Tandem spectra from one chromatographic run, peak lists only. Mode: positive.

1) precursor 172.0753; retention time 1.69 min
130.9666/1
148.9770/1
172.0751/100

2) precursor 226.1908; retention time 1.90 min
100.1114/3
110.0957/5
113.1066/6
114.0906/5
152.1425/8
184.1322/4
208.0615/1
208.0939/3
208.1315/3
209.1636/43
226.1942/100

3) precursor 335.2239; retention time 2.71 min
111.9201/3
150.1271/38
153.1359/4
277.1139/8
303.1404/100
317.0655/6
317.1180/8
317.1550/22

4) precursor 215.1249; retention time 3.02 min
214.0657/3
214.0865/3
215.0688/7
215.0900/14
215.1239/100
215.1554/3

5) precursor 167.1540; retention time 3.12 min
167.0602/36
167.0725/63
167.1539/100

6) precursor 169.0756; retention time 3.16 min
169.0758/100
169.1696/40

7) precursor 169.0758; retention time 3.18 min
169.0758/100
169.1695/46

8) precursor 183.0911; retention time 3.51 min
183.0913/100
183.1844/3

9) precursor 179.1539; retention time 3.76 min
178.0650/3
179.0597/12
179.0717/15
179.0832/3
179.1538/100

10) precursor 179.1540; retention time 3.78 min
178.0647/3
179.0366/2
179.0597/12
179.0724/18
179.0844/5
179.1536/100

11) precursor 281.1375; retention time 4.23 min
159.0799/5
203.1061/3
217.1217/97
219.1371/21
221.1166/100
235.1321/40
245.1163/16
263.1269/89

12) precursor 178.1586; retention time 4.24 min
178.0656/26
178.0777/13
178.0877/3
178.0979/4
178.1209/5
178.1584/100

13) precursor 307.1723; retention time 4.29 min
185.1360/100
186.1394/7
307.1729/81

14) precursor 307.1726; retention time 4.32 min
185.1360/100
186.1394/4
307.1734/87

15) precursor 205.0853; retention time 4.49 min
190.0616/1
205.0869/100

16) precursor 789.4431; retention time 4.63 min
789.4424/100

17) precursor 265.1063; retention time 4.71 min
96.0439/4
149.0230/100
161.0594/5
189.0544/6
193.1195/6
195.0648/8
205.0853/3
207.0647/68
207.0988/9
219.1007/4
219.1373/3
247.0954/5
247.1310/6
265.1081/98

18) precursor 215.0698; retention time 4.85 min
121.0281/8
215.0697/100

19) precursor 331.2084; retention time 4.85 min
330.1962/4
331.1715/20
331.2071/100

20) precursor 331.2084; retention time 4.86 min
330.1956/1
331.1736/13
331.2076/100

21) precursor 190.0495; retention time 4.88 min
146.0598/3
190.0499/100

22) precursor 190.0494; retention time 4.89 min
146.0598/2
190.0500/100

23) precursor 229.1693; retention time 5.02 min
109.1008/1
138.1149/1
159.0803/1
183.0799/1
187.0741/1
201.0539/1
201.0897/2
201.1260/1
211.0730/1
229.1692/100

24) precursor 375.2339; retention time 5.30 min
374.2220/18
375.2336/100

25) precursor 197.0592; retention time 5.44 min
163.0535/1
169.0638/1
173.0384/1
177.0326/1
185.0378/2
187.0535/3
191.0486/2
197.0592/100

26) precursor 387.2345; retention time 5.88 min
387.2344/100

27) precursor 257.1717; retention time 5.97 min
233.0393/1
257.1725/100

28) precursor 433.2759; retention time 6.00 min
432.1781/1
432.2204/1
432.2639/36
433.2756/100

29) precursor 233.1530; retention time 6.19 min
119.0851/6
133.1009/2
145.1009/2
159.0802/2
159.1166/2
171.1163/6
173.0959/4
173.1321/24
175.1113/10
177.0905/3
179.1193/2
187.1110/2
187.1474/4
190.0407/2
191.1060/4
197.1320/6
205.0857/2
215.0694/2
215.1057/3
215.1425/10
222.0460/2
233.1503/100

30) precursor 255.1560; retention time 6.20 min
213.0901/1
227.0703/1
227.1052/1
236.0248/1
237.0876/1
255.1562/100

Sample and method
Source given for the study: environmental samples
Instrument: LTQ Orbitrap Elite
Study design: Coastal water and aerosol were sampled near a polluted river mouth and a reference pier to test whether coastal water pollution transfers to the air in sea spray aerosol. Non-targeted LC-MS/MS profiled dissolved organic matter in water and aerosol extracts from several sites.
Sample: site: Border Field; setting: coastal air; material: aerosol; latitude and longitude as deposited: 32.54 N, 117.12 W; method: LC-MS/MS positive mode, LTQ Orbitrap Elite
Dataset: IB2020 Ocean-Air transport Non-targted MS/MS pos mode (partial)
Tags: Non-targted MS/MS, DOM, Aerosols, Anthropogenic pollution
